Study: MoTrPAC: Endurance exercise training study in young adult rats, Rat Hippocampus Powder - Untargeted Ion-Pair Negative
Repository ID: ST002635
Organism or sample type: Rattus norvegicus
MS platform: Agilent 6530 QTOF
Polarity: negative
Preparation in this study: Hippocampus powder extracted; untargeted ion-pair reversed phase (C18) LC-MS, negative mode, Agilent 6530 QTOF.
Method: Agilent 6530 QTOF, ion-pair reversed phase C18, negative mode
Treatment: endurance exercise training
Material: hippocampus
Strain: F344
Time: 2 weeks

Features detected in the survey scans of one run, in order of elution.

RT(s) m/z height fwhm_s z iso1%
355 510.860 2.6e3 10 - -
356 820.965 2.9e3 7 1 23
356 608.837 1.6e3 6 - -
357 429.059 1.9e3 5 - -
357 940.924 1.2e3 7 - -
357 722.778 9.9e2 11 - -
357 625.013 9.7e2 8 - -
358 216.928 1.4e3 12 - -
359 314.905 2.8e3 14 - -
359 956.677 1.2e3 14 - -
360 728.795 2.5e3 10 - -
360 428.848 2.1e3 16 - -
360 388.065 1.6e3 6 - -
361 434.864 1.7e3 13 - -
362 646.783 2.7e3 12 - -
362 858.701 9.5e2 9 - -
363 956.975 2.7e3 23 - -
365 652.800 1.6e3 11 - -
365 548.808 1.0e3 14 - -
365 1017.952 8.8e2 7 - -
366 848.753 1.4e3 11 - -
366 962.696 1.3e3 12 - -
367 864.719 2.0e3 10 - -
367 124.991 1.8e3 8 - -
367 750.777 1.6e3 11 - -
367 132.900 1.2e3 16 - -
369 757.987 9.9e2 5 - -
370 137.892 9.3e2 9 - -
371 694.895 2.2e3 8 - -
371 906.814 1.2e3 6 - -
371 792.872 9.7e2 9 - -
372 574.935 2.0e3 7 - -
372 596.917 1.9e3 7 - -
372 808.836 1.6e3 5 - -
372 688.879 1.6e3 6 - -
372 378.982 1.6e3 8 - -
372 456.011 1.0e3 11 - -
373 736.987 3.5e3 7 - -
373 856.946 2.9e3 8 - -
373 135.895 2.8e3 14 - -
373 476.958 2.7e3 7 - -
373 357.000 2.2e3 9 - -
373 872.913 1.4e3 14 - -
373 814.852 1.3e3 8 - -
373 640.015 1.3e3 12 1 39
373 1074.881 9.7e2 9 - -
373 1188.827 9.1e2 4 - -
374 758.971 3.3e3 7 - -
374 1018.999 2.8e3 12 1 27
374 970.887 1.7e3 7 1 40
374 976.905 1.6e3 7 - -
374 752.954 1.6e3 13 - -
374 850.931 1.5e3 14 - -
374 1040.984 1.3e3 7 - -
374 1138.958 1.3e3 12 - -
374 1034.967 1.1e3 14 - -
374 992.871 1.0e3 8 - -
374 1090.846 8.8e2 11 - -
374 1068.866 8.6e2 7 - -
375 1061.093 4.0e3 11 1 41
375 921.023 3.2e3 12 1 27
375 779.082 2.8e3 6 1 27
375 1083.073 2.1e3 6 - -
375 878.931 1.4e3 13 - -
375 153.868 1.3e3 13 - -
375 1175.032 1.1e3 9 - -
376 899.039 2.1e3 11 1 30
376 1181.049 1.6e3 11 1 39
376 660.993 1.3e3 13 - -
376 155.866 1.1e3 10 - -
377 541.034 2.9e3 12 1 34
377 654.978 9.4e2 8 - -
378 915.006 1.0e3 10 - -
379 1012.984 1.6e3 13 1 25
379 1084.078 8.5e2 10 - -
380 1132.940 1.6e3 12 1 28
380 197.808 1.5e3 5 - -
386 134.895 1.4e3 6 - -
388 243.968 1.2e3 11 - -
389 1037.932 2.8e3 5 1 23
389 406.318 1.9e3 12 - -
389 1017.972 1.7e3 7 - -
391 489.042 1.5e3 16 - -
392 419.049 1.9e3 9 1 23
394 89.025 3.8e3 12 - -
394 541.036 1.8e3 11 - -
394 579.072 1.5e3 10 - -
394 389.038 1.3e3 7 - -
394 801.063 1.3e3 10 - -
395 525.072 1.6e3 9 - -
395 425.066 1.0e3 9 - -
396 549.063 1.9e3 10 - -
396 358.948 1.5e3 9 - -
396 203.084 1.4e3 6 - -
396 531.067 1.3e3 13 - -
396 543.097 1.1e3 3 - -
396 201.039 1.0e3 10 - -
396 660.993 9.7e2 4 - -
397 483.050 1.4e3 8 - -
397 371.035 1.1e3 7 - -
397 116.929 1.0e3 14 - -
397 639.006 9.4e2 14 - -
398 59.014 1.2e3 9 - -
400 96.970 1.0e3 16 - -
400 932.968 1.0e3 8 - -
400 766.972 9.6e2 7 - -
400 856.986 9.1e2 8 - -
401 259.023 3.7e3 12 - -
401 453.019 2.7e3 8 - -
401 713.047 2.4e3 7 - -
401 938.985 1.8e3 7 - -
401 491.056 1.5e3 9 - -
401 907.044 1.4e3 8 - -
401 550.997 1.3e3 8 - -
401 1028.989 1.2e3 7 - -
401 723.009 1.1e3 9 - -
401 631.051 9.4e2 4 - -
401 1036.959 9.4e2 7 - -
401 1158.912 9.0e2 7 - -
402 917.004 2.1e3 9 - -
402 1079.055 1.5e3 5 - -
402 461.046 1.5e3 10 - -
402 885.060 1.4e3 7 - -
402 647.015 1.4e3 11 - -
402 1101.042 9.9e2 6 - -
402 401.025 9.9e2 8 - -
402 754.959 8.8e2 5 - -
403 828.988 3.7e3 8 1 24
403 462.978 3.5e3 8 - -
403 472.063 3.2e3 6 1 29
403 78.960 2.9e3 7 - -
403 1185.035 2.6e3 6 1 36
403 1013.022 2.3e3 10 - -
403 1179.020 2.2e3 7 1 36
403 822.971 2.0e3 6 - -
403 841.010 1.4e3 8 - -
403 1104.983 1.3e3 6 1 50
403 1044.969 1.2e3 8 - -
403 813.010 1.1e3 7 - -
403 994.986 9.8e2 6 - -
403 1163.054 9.4e2 5 - -
403 386.988 9.1e2 6 - -
403 1120.960 8.7e2 9 - -
404 656.974 3.3e3 9 1 24
404 1112.988 3.2e3 7 1 32
404 918.993 3.1e3 7 1 32
404 1016.967 3.1e3 7 - -
404 724.996 2.7e3 7 - -
404 1075.037 2.7e3 6 - -
404 440.991 2.1e3 7 - -
404 1194.997 2.0e3 6 1 36
404 1110.997 1.8e3 7 1 38
404 574.964 1.8e3 7 - -
404 1007.009 1.6e3 7 - -
404 985.023 1.5e3 9 - -
404 1069.021 1.5e3 6 - -
404 1001.004 1.3e3 7 - -
404 1108.977 1.3e3 5 - -
404 595.019 1.1e3 7 - -
404 764.948 9.7e2 4 - -
405 1022.983 3.6e3 7 1 27
405 634.993 3.3e3 8 - -
405 552.983 3.1e3 7 - -
405 746.979 2.6e3 8 1 23
405 850.971 2.6e3 8 1 21
405 1038.950 2.5e3 9 1 21
405 1119.002 1.9e3 7 - -
405 650.959 1.7e3 9 - -
405 946.992 1.7e3 7 - -
405 1188.982 1.7e3 5 1 39
405 948.948 1.4e3 6 - -
405 672.941 1.4e3 8 - -
405 1134.972 1.4e3 7 - -
405 1130.956 1.2e3 7 - -
405 300.049 1.2e3 7 - -
405 1132.966 1.2e3 7 - -
405 768.958 1.1e3 7 - -
405 866.936 1.1e3 8 - -
405 1142.942 1.1e3 8 - -
405 398.940 1.1e3 7 - -
405 1035.002 1.0e3 7 - -
405 776.935 1.0e3 8 - -
406 752.992 2.1e3 9 - -
406 940.977 2.1e3 8 - -
406 844.956 1.9e3 8 - -
406 1032.069 9.3e2 8 - -
407 491.033 1.9e3 4 - -
407 484.960 1.4e3 10 - -
407 1052.943 9.1e2 5 - -
408 389.098 1.9e3 5 - -
408 178.884 1.0e3 14 - -
409 844.097 4.0e3 4 1 74
409 522.054 3.9e3 4 - -
409 1023.130 3.2e3 4 - -
409 1039.099 3.0e3 3 - -
409 516.039 2.7e3 8 - -
409 770.060 2.3e3 5 1 60
409 1025.113 2.0e3 6 - -
409 588.088 2.0e3 4 - -
409 1024.036 1.1e3 6 - -
